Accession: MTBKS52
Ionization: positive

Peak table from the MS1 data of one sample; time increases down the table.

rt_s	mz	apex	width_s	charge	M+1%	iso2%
1030	748.769	1.3e1	7	-	-	-
1030	602.571	5.3e1	9	-	-	-
1030	648.659	5.0e1	6	-	-	-
1030	581.588	4.7e1	9	-	-	-
1030	553.559	4.6e1	3	-	-	-
1030	441.310	4.3e1	9	-	-	-
1030	690.684	4.0e1	18	-	-	-
1030	522.502	3.8e1	11	-	-	-
1030	572.520	2.9e1	14	-	-	-
1030	792.764	7.6e0	5	-	-	-
1031	607.601	5.0e1	12	-	-	-
1031	672.647	3.7e1	6	-	-	-
1031	491.436	1.3e1	5	-	-	-
1031	467.432	1.0e1	4	-	-	-
1031	688.665	4.5e1	4	-	-	-
1031	581.599	3.8e1	5	-	-	-
1031	560.525	3.3e1	6	-	-	-
1031	546.500	2.5e1	5	-	-	-
1031	698.673	2.5e1	6	-	-	-
1031	521.496	1.9e1	4	-	-	-
1032	650.658	5.7e1	6	-	-	-
1032	552.564	5.4e1	6	-	-	-
1032	615.557	4.1e1	11	-	-	-
1032	603.574	3.6e1	9	-	-	-
1032	600.562	3.0e1	4	-	-	-
1032	124.088	1.1e1	7	-	-	-
1033	580.594	5.7e1	6	-	-	-
1033	548.527	4.5e1	6	-	-	-
1033	399.318	3.6e1	6	-	-	-
1033	656.617	3.5e1	8	-	-	-
1033	642.598	3.5e1	7	-	-	-
1033	601.549	3.2e1	3	-	-	-
1033	659.640	2.9e1	4	-	-	-
1033	547.502	2.7e1	7	-	-	-
1033	756.737	1.3e1	5	-	-	-
1033	105.960	1.2e1	6	-	-	-
1033	652.657	4.8e1	4	-	-	-
1033	562.542	4.6e1	9	-	-	-
1033	595.599	3.8e1	7	-	-	-
1033	570.590	3.0e1	8	-	-	-
1033	573.522	2.7e1	4	-	-	-
1033	585.526	2.3e1	4	-	-	-
1033	532.497	2.2e1	4	-	-	-
1033	575.433	2.1e1	7	-	-	-
1033	304.979	1.3e1	6	-	-	-
1033	105.954	1.1e1	7	-	-	-
1034	551.544	3.7e1	11	-	-	-
1034	487.372	3.7e1	3	-	-	-
1034	645.615	3.6e1	16	-	-	-
1034	611.619	3.1e1	4	-	-	-
1034	684.630	3.1e1	8	-	-	-
1034	506.477	2.2e1	4	-	-	-
1034	355.287	2.2e1	12	-	-	-
1034	701.667	2.1e1	4	-	-	-
1034	495.478	1.7e1	3	-	-	-
1034	421.349	1.7e1	4	-	-	-
1034	727.688	1.5e1	7	-	-	-
1034	339.350	5.5e1	4	-	-	-
1034	633.612	4.6e1	14	-	-	-
1034	628.596	3.1e1	4	-	-	-
1034	490.442	1.4e1	4	-	-	-
1035	660.644	5.4e1	16	-	-	-
1035	559.508	2.0e1	3	-	-	-
1035	341.262	8.1e0	3	-	-	-
1035	536.527	5.0e1	5	-	-	-
1035	550.542	4.9e1	9	-	-	-
1035	644.622	4.6e1	4	-	-	-
1035	652.672	4.3e1	5	-	-	-
1035	616.587	4.2e1	5	-	-	-
1035	617.579	4.2e1	5	-	-	-
1035	658.649	3.7e1	4	-	-	-
1035	681.679	2.8e1	5	-	-	-
1035	517.454	1.7e1	6	-	-	-
1035	468.461	9.1e0	4	-	-	-
1036	676.673	5.4e1	6	-	-	-
1036	619.602	4.6e1	9	-	-	-
1036	531.399	2.9e1	5	-	-	-
1036	217.112	2.2e1	3	-	-	-
1036	532.487	2.1e1	3	-	-	-
1036	723.691	1.4e1	5	-	-	-
1036	591.566	3.8e1	3	-	-	-
1036	637.656	3.0e1	4	-	-	-
1036	103.961	2.6e1	6	-	-	-
1036	598.630	2.3e1	5	-	-	-
1036	215.134	1.8e1	7	-	-	-
1036	488.375	1.4e1	2	-	-	-
1037	538.542	4.3e1	6	-	-	-
1037	549.518	2.9e1	8	-	-	-
1037	714.678	2.8e1	3	-	-	-
1037	639.561	2.3e1	8	-	-	-
1037	304.986	1.0e1	4	-	-	-
1037	378.352	1.0e1	4	-	-	-
1037	501.423	9.9e0	5	-	-	-
1037	665.676	3.7e1	5	-	-	-
1037	443.350	3.6e1	11	-	-	-
1037	686.661	3.1e1	11	-	-	-
1037	537.526	2.9e1	6	-	-	-
1037	508.493	2.9e1	5	-	-	-
1037	399.322	2.7e1	5	-	-	-
1037	687.654	2.5e1	9	-	-	-
